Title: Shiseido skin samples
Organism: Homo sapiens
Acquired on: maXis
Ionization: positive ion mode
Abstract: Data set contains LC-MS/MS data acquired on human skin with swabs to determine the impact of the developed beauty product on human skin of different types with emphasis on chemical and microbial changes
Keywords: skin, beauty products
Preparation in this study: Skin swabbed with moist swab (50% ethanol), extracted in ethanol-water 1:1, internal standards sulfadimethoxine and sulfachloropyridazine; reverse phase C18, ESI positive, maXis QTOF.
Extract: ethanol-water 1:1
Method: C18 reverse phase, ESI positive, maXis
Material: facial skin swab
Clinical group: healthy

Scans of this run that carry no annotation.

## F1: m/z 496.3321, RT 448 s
496.330|1000
488.832|396
486.799|770
481.143|252
477.955|489
475.467|575
472.489|647
471.327|144
452.910|799
452.273|381
450.311|475
441.215|503
435.330|446
419.264|482
398.874|878
385.160|705
382.847|676
377.042|252
341.187|864
334.185|518
327.237|626
320.913|842
304.884|871
276.088|554
167.931|899
133.082|647
103.980|640
89.060|533

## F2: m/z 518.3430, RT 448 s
518.343|833
516.400|472
516.335|375
515.857|162
515.808|201
515.387|1000
507.505|741
504.198|177
504.139|175
498.483|148
490.806|158
453.828|131
453.455|199
424.487|130
423.259|162
413.439|170
393.215|126
388.896|172
342.124|119
341.900|155
341.313|138
340.894|203
311.305|145
250.910|172
249.920|136
248.917|141
228.907|119
87.042|138

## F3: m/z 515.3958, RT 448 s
515.392|1000
513.348|379
513.245|57
512.358|48
508.658|89
498.784|78
498.541|125
497.826|54
493.832|114
472.803|56
452.208|36
450.863|45
446.847|109
428.878|145
417.850|148
405.261|169
355.299|97
342.909|97
339.206|96
335.190|92
329.312|91
310.287|74
309.379|40
263.118|71
107.072|131

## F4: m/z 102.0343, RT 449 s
100.032|555
81.308|82
79.018|1000

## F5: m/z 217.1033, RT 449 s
217.104|1000
213.139|165

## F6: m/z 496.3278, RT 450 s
494.815|1000
494.393|684
494.335|446
494.308|568
493.845|719
482.380|281
437.487|130
414.806|432
402.354|561
401.275|489
376.824|446
354.680|130
350.865|540
314.837|396
309.260|540
308.341|503
304.875|597
299.893|503
251.203|158
221.148|690
208.061|755
143.187|137

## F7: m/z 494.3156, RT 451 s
494.312|1000
475.317|203
472.487|64
472.400|52
463.243|186
452.740|381
424.899|166
416.842|203
395.164|148
384.459|38
374.804|177
363.172|172
351.354|76
347.160|172
346.852|137
310.279|233
288.935|142
277.983|169
266.105|172
222.909|128
175.143|235
85.097|247

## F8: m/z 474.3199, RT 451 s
474.313|1000
472.800|811
472.297|583
471.371|548
431.229|124
427.217|220
420.220|174
419.239|382
363.173|680
361.860|313
350.399|378
347.226|178
309.236|212
308.115|344
307.112|428
306.160|224
275.057|205
266.319|120
266.182|77
265.941|46
251.052|645
233.013|201
161.814|70

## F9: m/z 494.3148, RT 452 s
494.317|1000
492.310|224
491.814|416
491.304|496
479.272|150
475.291|150
470.037|301
451.242|106
446.857|322
430.832|145
399.872|127
385.874|207
382.823|357
353.299|150
339.861|171
311.258|324
310.891|130
292.358|239
291.211|186
277.216|153
247.245|257
242.084|162
228.991|215
224.927|298
181.081|53

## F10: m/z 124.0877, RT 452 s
124.086|1000
106.004|107

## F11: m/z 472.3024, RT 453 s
472.303|1000
470.310|412
469.791|276
469.310|329
457.814|251
454.538|473
451.073|276
442.830|342
438.363|243
430.843|247
429.825|350
420.855|288
410.820|103
365.153|362
318.374|123
310.279|329
309.280|263
302.174|342
288.150|280
233.063|358
177.167|239

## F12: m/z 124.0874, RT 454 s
124.114|183
124.087|1000
124.038|315
123.094|115

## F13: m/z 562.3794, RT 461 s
560.209|90
560.144|680
559.392|852
559.149|475
528.782|230
526.307|623
523.408|221
498.784|131
456.959|565
450.852|410
450.788|377
377.342|590
359.201|541
324.872|598
313.306|271
312.292|312
310.318|1000
310.276|541
309.286|541
273.025|623
241.113|484
204.105|426

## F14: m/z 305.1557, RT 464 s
305.156|1000
286.695|122
286.273|99
260.838|90
230.908|28
185.941|28
97.061|112
94.956|28

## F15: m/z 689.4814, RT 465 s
689.479|1000
687.464|23
686.476|19
686.441|13
682.379|20
677.996|30
660.430|16
659.431|68
658.497|15
652.758|17
636.708|16
617.433|16
617.372|18
606.194|13
553.380|16
529.306|11
506.821|20
500.019|16
442.764|13
405.203|19
392.208|12
377.184|13
339.231|13
287.146|15
281.241|15
243.145|14
208.017|22
89.062|22

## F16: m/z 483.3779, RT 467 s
483.377|1000
481.824|164
481.413|104
481.348|152
481.253|103
480.296|107
436.817|79
434.843|117
286.945|66
253.059|128
199.089|134
164.112|57
125.935|28
95.085|185

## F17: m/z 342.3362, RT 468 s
342.337|1000
325.052|89
240.234|76
209.225|98
194.907|123
163.143|83
145.119|62
76.074|120

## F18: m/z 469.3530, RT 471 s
469.350|1000
467.344|124
448.852|44
431.231|45
393.174|9
391.856|75
389.823|53
329.249|78
327.361|68
323.855|16
323.360|15
299.053|32
247.187|88
219.136|63
151.115|66
120.006|15
101.885|15

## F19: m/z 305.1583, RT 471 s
305.157|1000
285.837|68
284.898|230
239.235|32
236.062|101
181.069|150

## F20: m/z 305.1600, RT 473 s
305.157|1000
272.915|167
263.103|86
238.910|77
220.779|28

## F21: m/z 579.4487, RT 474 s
579.444|187
577.886|155
577.379|172
576.355|141
513.376|75
503.386|71
499.212|73
498.804|51
492.760|77
473.375|73
441.336|77
436.864|95
429.364|156
421.248|115
400.833|33
378.860|107
355.323|81
350.865|55
312.299|319
311.299|1000
311.253|93
281.252|77
242.093|27
189.109|68
145.087|64

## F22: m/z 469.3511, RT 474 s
469.350|1000
467.397|188
420.836|147
403.842|176
377.805|172
355.162|147
285.222|130
238.810|114
203.189|259
173.147|205
151.083|223
133.065|241
95.088|156
89.053|40

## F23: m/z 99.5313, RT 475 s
99.531|280
88.023|1000
87.234|57
81.522|366

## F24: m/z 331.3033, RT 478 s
331.299|1000
329.164|268
313.294|390
296.808|211
272.853|128
229.747|217
177.129|271
147.994|57
131.081|294

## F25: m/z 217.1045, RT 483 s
217.107|1000
200.921|25
158.939|182
105.029|137

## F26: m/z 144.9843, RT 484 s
144.988|718
121.966|1000
103.954|329
84.958|170

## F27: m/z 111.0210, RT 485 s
109.088|279
107.011|1000
100.010|702

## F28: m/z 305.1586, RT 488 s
305.158|1000
283.718|43
280.963|189
263.897|146
167.011|41
154.046|189
91.056|173

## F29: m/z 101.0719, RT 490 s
101.073|1000
88.023|384

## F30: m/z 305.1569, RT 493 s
305.159|1000
281.900|110
262.019|20
240.928|98
